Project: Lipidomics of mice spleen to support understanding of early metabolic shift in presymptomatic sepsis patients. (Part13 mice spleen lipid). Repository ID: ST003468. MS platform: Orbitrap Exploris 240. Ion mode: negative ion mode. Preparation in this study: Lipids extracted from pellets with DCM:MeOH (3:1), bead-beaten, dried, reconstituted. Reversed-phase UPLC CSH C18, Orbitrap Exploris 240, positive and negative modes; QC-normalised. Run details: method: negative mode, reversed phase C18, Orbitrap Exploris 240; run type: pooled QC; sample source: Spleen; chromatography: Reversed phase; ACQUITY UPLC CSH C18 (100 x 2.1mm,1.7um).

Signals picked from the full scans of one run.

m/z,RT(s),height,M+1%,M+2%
1205.141,794,3.5e5,-,-
1221.185,794,2.0e6,109,-
891.176,794,4.8e5,-,-
998.077,794,4.4e5,-,-
662.573,795,4.7e5,-,-
1092.127,795,3.4e5,-,-
1090.124,795,1.4e6,-,-
1191.162,795,1.2e6,-,-
996.078,795,6.7e5,-,-
1381.857,795,5.7e5,74,-
1201.123,795,4.3e5,-,-
764.559,795,4.3e5,-,-
1105.141,795,3.3e5,-,-
1289.172,796,1.5e6,117,-
778.575,796,1.4e6,67,-
1211.155,796,1.1e6,-,-
1293.166,796,9.5e5,-,-
843.660,796,7.6e5,34,-
1224.182,797,1.5e6,-,-
1058.224,797,1.0e6,79,56
794.570,797,4.7e5,55,-
1326.305,797,4.1e5,-,-
1213.154,797,1.3e6,79,71
950.165,797,1.3e6,-,-
1057.224,797,7.5e5,-,-
817.644,797,6.0e5,56,-
820.585,797,4.6e5,67,-
1324.308,797,3.7e5,-,-
1315.275,797,3.0e5,-,-
949.163,798,1.3e6,-,-
951.159,798,1.2e6,67,-
881.141,798,8.9e5,35,-
1032.184,798,7.8e5,93,74
371.065,798,5.8e5,31,-
1040.214,798,5.2e5,-,-
842.628,798,5.2e5,-,-
920.643,798,3.9e5,52,-
1205.279,798,3.3e5,65,-
1305.202,798,3.0e5,-,-
1265.229,798,3.0e5,-,-
